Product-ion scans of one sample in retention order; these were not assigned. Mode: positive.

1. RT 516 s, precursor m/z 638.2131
strong (>30%): 638.2134 491.1473 70.0659
medium (5-30%): 620.2061 594.2248 592.2103 541.1662 509.1634 495.1495 473.1334 465.1808 416.1521 398.1440 394.0963 376.0859 263.1370 213.1224 177.0547 116.0708 110.0711 86.0972 72.0813

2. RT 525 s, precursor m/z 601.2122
strong (>30%): 323.1194 70.0660
medium (5-30%): 453.1614 435.1517 425.1666 338.1344 305.1088 301.1031 264.1429 263.1400 245.1315 239.1770 233.1669 218.1372 217.1340 209.0930 120.0813 116.0713 86.0972 71.0692
weak (<5%): 213.1229 199.0554

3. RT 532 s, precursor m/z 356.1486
strong (>30%): 227.0823 199.0872
medium (5-30%): 310.1165 228.0853 209.0717 86.0972
weak (<5%): 70.0660

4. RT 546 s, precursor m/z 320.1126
strong (>30%): 320.1121 302.1027 274.1448 274.1081 228.1026 109.0291 70.0661
medium (5-30%): 302.2484 302.1380 297.1012 274.0589 260.1264 260.0929 256.0982 256.0502 246.1128 232.0976 176.0711 120.0806 86.0971 84.0449 81.0338

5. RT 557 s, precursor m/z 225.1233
strong (>30%): 225.1226 165.1028 147.0921
medium (5-30%): 207.1143 183.1135 181.1342 179.1184 101.9505 70.0659
weak (<5%): 87.0448

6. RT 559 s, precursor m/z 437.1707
strong (>30%): 437.1696
medium (5-30%): 391.1668 278.1278 244.1423 86.0972 72.0811 70.0659
weak (<5%): 419.1691 395.1576 364.1423 342.1637 324.1552 285.8708 177.9532 173.0929 140.1066 117.9327 116.0707 84.0446 81.0339

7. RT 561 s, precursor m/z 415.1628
strong (>30%): 263.0808 245.0703 227.0598
weak (<5%): 268.0867

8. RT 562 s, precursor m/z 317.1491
strong (>30%): 86.0972
medium (5-30%): 300.0871 299.1347 275.1300 272.1302 272.0926 271.1005 257.0839 214.0867 192.1023 189.0546 170.0607 165.1025 164.1071 158.0815 154.0860 132.1024 107.0494 95.0494 81.0340 70.0659 69.0708

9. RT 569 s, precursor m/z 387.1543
strong (>30%): 369.1828 326.1634
medium (5-30%): 351.1753 351.1284 327.1711 311.1402
weak (<5%): 212.1083 81.0343

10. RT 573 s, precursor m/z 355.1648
strong (>30%): 355.1634 337.1555 319.1448 312.1239 238.1448
medium (5-30%): 338.1603 337.1169 309.1859 292.1197 291.1503 284.1291 224.0926 220.1345 201.0547 196.0975 180.1392 168.0664 137.0603 125.0237 86.0970 72.0815 70.0658

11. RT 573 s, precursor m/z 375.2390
strong (>30%): 148.0762 147.0922
medium (5-30%): 357.2284 353.1510 216.1034 177.0554 120.0815 86.0972 84.0453 81.0341 72.0816 70.0660
weak (<5%): 216.1250 190.0877 182.0825 178.0989 116.0712 102.0558

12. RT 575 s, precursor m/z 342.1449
strong (>30%): 342.1401 196.0763 168.0812 156.0814 144.0812
medium (5-30%): 324.1340 324.0887 306.1233 296.1373 296.0926 282.1140 278.0808 245.1134 213.1047 183.0805 181.0507 170.0963 158.0970 86.0971 84.0449 81.0342 70.0660

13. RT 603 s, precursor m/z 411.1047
strong (>30%): 411.1039
medium (5-30%): 393.1958 365.1501 351.2153 347.1410 329.1339 324.0613 323.1574 323.0526 298.1262 266.9837 256.9403 244.0344 221.0801 220.0705 214.0235 166.1232 147.0419 120.0815 86.0968 72.0813 70.0658

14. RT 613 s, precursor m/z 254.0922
strong (>30%): 254.0947 236.1290 168.1024
medium (5-30%): 237.1244 195.1133 177.1029
weak (<5%): 88.0763

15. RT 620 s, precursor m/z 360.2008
strong (>30%): 178.0586 177.0552
medium (5-30%): 263.1398 183.1136 166.1064 165.1029 146.0322 145.0289
weak (<5%): 70.0659

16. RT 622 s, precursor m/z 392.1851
strong (>30%): 392.1862
medium (5-30%): 374.1594 324.0857 306.1319 271.1323 233.1298 203.0828 178.0872 175.0762 146.0734 120.0813 95.0130 86.0970 81.0340 70.0658 58.0657

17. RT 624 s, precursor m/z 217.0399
strong (>30%): 176.0140 166.0297 148.0188
medium (5-30%): 200.1289 199.1149 194.0241 189.0557 176.9723 72.0813
weak (<5%): 175.0758 171.0809 158.0032

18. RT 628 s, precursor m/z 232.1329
strong (>30%): 232.1360
medium (5-30%): 214.1450 214.1234 214.1062 208.9550 204.1022 186.1291 186.0920 108.0450 88.0766 84.0452 72.0814
weak (<5%): 204.1391 190.9453 187.0758 173.0601 171.0801 158.0602 145.0651 143.0858 134.0966 109.0290

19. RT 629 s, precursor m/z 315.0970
strong (>30%): 190.1231
medium (5-30%): 297.0858 269.0876 131.0492 81.0343 70.0660
weak (<5%): 255.1120 224.1155 183.1138

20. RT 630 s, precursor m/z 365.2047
strong (>30%): 365.2017 252.1210
medium (5-30%): 347.2784 287.2577 276.0990 252.0907 234.1110 154.0846 86.0969
weak (<5%): 206.1154 166.0854 152.1074

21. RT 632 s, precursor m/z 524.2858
strong (>30%): 270.1493 242.1543
medium (5-30%): 221.2227 156.0769 110.0718
weak (<5%): 305.1806 86.0971

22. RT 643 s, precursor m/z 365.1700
strong (>30%): 347.1943 323.0912 319.1590 252.1206 154.9944 136.0398 95.0862 95.0494 86.0973 70.0660

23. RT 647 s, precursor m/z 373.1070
strong (>30%): 327.1710
medium (5-30%): 373.1124 358.0852 355.2627 355.1655 345.1130 329.1884 327.1010 302.1380 271.1089 243.1146 191.0709 179.1185 86.0969
weak (<5%): 299.1081

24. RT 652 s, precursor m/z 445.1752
strong (>30%): 445.1750 364.1419
medium (5-30%): 442.2469 365.1471 306.1417 217.8293 144.1024 132.1013 87.9505 86.0974 81.0345 51.0781

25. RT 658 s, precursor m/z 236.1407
strong (>30%): 195.1148
medium (5-30%): 218.0809 190.0868 177.1031
weak (<5%): 219.1493 208.0141 194.0817 162.0917

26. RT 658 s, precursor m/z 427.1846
strong (>30%): 334.2723 292.1075 255.0764 221.0974 215.0713 100.0827 86.0969 81.0695 81.0343 72.0815

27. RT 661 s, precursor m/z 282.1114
strong (>30%): 282.1112
medium (5-30%): 238.1220 86.0969
weak (<5%): 264.1597 264.0990 264.0627 262.1242 259.1126 254.1154 254.0825 247.0952 239.0917 236.1649 236.1275 215.7617 198.9279 196.1152 196.0962 156.0237 142.0501 135.1170 69.0704

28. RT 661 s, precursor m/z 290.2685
strong (>30%): 290.2701 272.1280 244.1339
medium (5-30%): 254.1181 245.1377 228.2329 226.1234 200.1065 171.0808
weak (<5%): 246.1132

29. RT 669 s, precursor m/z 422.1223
strong (>30%): 309.1795 177.0552
medium (5-30%): 422.1205 376.1606 310.1082 263.1732 263.1403 240.1013 228.1024 227.0933 155.0107 145.0292 86.0972 70.0660
weak (<5%): 154.0844 107.0503 95.0498

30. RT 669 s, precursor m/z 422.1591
strong (>30%): 309.1802 177.0553
medium (5-30%): 310.1078 263.1726 263.1405 254.0807 240.1023 228.1024 196.0946 145.0284 86.0968
weak (<5%): 166.1228 155.0097

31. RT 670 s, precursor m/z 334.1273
strong (>30%): 288.1602
medium (5-30%): 232.0976 220.0976
weak (<5%): 289.1630 219.0901

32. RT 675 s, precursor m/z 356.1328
strong (>30%): 138.0636 137.0602
medium (5-30%): 338.1097 292.0974 232.0689 231.0665 109.0654
weak (<5%): 296.0950 211.0768 110.0685

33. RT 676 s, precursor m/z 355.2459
strong (>30%): 137.0601
medium (5-30%): 355.2445 231.0661 109.0654
weak (<5%): 337.1066

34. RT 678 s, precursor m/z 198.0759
strong (>30%): 158.0034 125.0031 106.9926
medium (5-30%): 198.0759 181.0983 176.0140 152.0710 115.9650
weak (<5%): 175.0188 130.0082 116.9771

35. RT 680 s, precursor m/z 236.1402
strong (>30%): 195.1150
medium (5-30%): 190.0856
weak (<5%): 218.0797 208.0143 177.1042

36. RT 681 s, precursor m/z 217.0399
strong (>30%): 176.0140 166.0296 148.0190
medium (5-30%): 200.1290 199.1160 194.0246 189.0571 176.9726 161.0959 149.0714 56.9656
weak (<5%): 212.0793 158.0034 97.9919 72.0815

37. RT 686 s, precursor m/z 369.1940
strong (>30%): 351.1849 333.1740 323.1469 269.1069 251.0966 229.0751 215.1792 175.1488 161.1330 149.1334 147.1173 135.1172 109.1018 95.0862 81.0707
medium (5-30%): 243.2118 189.1640 177.0555 123.1174 105.0705 83.0863 57.0707

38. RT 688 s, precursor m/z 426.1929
strong (>30%): 349.1465 329.1484 285.0795 267.0685
medium (5-30%): 367.1577 365.2657 308.0939 280.0767 262.0648 257.0824 245.0477 229.0520
weak (<5%): 385.1908 362.1519 294.0575 271.0638 267.1714 258.1118 239.0738 178.0867 86.0970

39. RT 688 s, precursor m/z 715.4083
strong (>30%): 367.1578 349.1466 267.0686 245.0476
medium (5-30%): 385.1731 285.0788 227.0356

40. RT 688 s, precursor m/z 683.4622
strong (>30%): 371.2289 353.2208
medium (5-30%): 335.2074 317.1978 253.1289
weak (<5%): 271.1401

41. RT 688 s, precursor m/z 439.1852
strong (>30%): 379.2473 246.1127 218.1191 198.0906 165.0551 149.0596 147.0439
medium (5-30%): 320.2270 280.0958 123.0457 119.0212 72.0815

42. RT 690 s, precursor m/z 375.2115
strong (>30%): 375.2141 242.1549
medium (5-30%): 352.1888 334.1784 230.1190
weak (<5%): 86.0968

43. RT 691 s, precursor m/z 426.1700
strong (>30%): 285.0792 267.0684
medium (5-30%): 367.1574 349.1470 329.1486 308.0956 280.0767 262.0646 257.0834 245.0477 229.0520
weak (<5%): 265.0518 239.0735

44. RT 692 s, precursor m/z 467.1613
strong (>30%): 369.1957
medium (5-30%): 387.2040 369.1451 351.1850 333.1744 269.1075
weak (<5%): 449.1787

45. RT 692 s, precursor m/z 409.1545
strong (>30%): 409.1551
medium (5-30%): 391.2084 387.2058 373.1949 369.1953 368.1598 366.1373 353.1896 349.1997
weak (<5%): 379.2067 371.2035 363.2271 355.2086 351.1847 349.1561 337.1981 333.1739 328.1210 276.1601 269.1067 258.0876 163.0755

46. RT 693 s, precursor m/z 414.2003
strong (>30%): 414.2019 317.1488
medium (5-30%): 396.2343 373.1902 369.1962 355.2138 337.1984 311.1219 301.1195 297.1582 271.1441 255.1133 221.1298 196.8779 177.0554 86.0969 77.9254

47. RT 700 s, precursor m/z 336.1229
strong (>30%): 336.1224
medium (5-30%): 293.1074 290.1421 278.0836 233.1183 226.0868 218.0816 191.0896 191.0711 120.0807 109.1021 95.0865 71.9482

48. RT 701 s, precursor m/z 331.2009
strong (>30%): 331.2036 313.2130 190.1234
medium (5-30%): 303.2075 285.1176 267.1009 245.1281 244.1222 191.1261 86.0972
weak (<5%): 304.1528 209.0963 95.0498

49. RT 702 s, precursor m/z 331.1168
strong (>30%): 190.1233
medium (5-30%): 313.2136 303.2061 285.1130 267.1020 86.0972
weak (<5%): 244.1212

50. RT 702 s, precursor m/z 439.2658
strong (>30%): 393.1828 379.2479 306.1421 242.1547 235.9016 219.8799 199.0958 198.0910 183.8664 70.0657

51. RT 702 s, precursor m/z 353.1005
strong (>30%): 335.1809 321.0764 311.1396 309.3074 279.1518 275.1987 222.8503 202.7603 194.1177 193.1324 159.8959 151.0393 147.0924 135.1173 121.1031 109.1013 109.0292 107.0865 95.0861 95.0500 81.0702 69.0708

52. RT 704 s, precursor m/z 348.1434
strong (>30%): 302.1758 246.1131
medium (5-30%): 330.1328 302.1389 284.1314 234.1154 221.7781 120.0814 76.9635
weak (<5%): 86.0970 73.9752

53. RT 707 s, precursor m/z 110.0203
strong (>30%): 87.0048 77.9996
medium (5-30%): 88.0051

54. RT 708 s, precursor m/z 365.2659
strong (>30%): 365.2670
weak (<5%): 323.0923 281.1167 280.0729 260.7590 234.1143 233.1871 220.1609 206.1178 149.0984 120.0816 117.0704 86.0972 81.0341 72.0814 70.0659

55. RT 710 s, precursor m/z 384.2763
strong (>30%): 285.1608
medium (5-30%): 384.2769 366.3014 353.2586 255.1498
weak (<5%): 325.1519

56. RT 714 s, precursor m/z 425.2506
strong (>30%): 365.2658 335.2196 280.1449
medium (5-30%): 407.1990 337.1619 317.2085 227.0819 184.9809 163.1994 113.0212 75.0200 71.0866

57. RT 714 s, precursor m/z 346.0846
strong (>30%): 190.9907 167.9749
medium (5-30%): 300.1603 226.9887 208.9787 204.1002 187.0959 186.0914 153.1117 152.1070 149.9646 86.0968
weak (<5%): 286.1463 272.1650 264.0322 209.0013

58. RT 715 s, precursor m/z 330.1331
strong (>30%): 284.0811 266.0705
medium (5-30%): 330.1360 312.1270 289.0880 284.1618 248.0604 240.0927 222.0815 221.0807 190.1229 170.0129 152.0024 133.9917 86.0969
weak (<5%): 285.1176 284.1220 270.1115 270.0789 175.0754 150.0915

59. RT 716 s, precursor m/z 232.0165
strong (>30%): 214.1079 190.9907 167.9747
medium (5-30%): 214.1436 210.0062 209.0009 208.9561 204.1025 186.0921 185.9854 167.9518 149.9408 88.0764
weak (<5%): 190.0870 168.9780 72.0815

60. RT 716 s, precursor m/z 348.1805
strong (>30%): 302.1761 266.0706
medium (5-30%): 307.0625 303.1790 302.1368 284.0814 248.0600 246.1125 224.0223 211.0013 210.0058 194.0481 178.1221
weak (<5%): 330.1328 307.0979 240.0900 194.0107 133.9919 90.0560 69.0706

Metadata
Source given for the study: cereal vinegar sediment (food)
Mass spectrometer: Q Exactive HF-X
Study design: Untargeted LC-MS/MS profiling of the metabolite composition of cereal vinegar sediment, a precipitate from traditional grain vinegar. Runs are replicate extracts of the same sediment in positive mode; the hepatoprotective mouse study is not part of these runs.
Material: cereal vinegar sediment
Method: positive mode, HSS T3, Q Exactive HF-X
Extract: 80% methanol
Study: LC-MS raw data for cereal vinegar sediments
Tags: cereal vinegar sediment, LC-MS
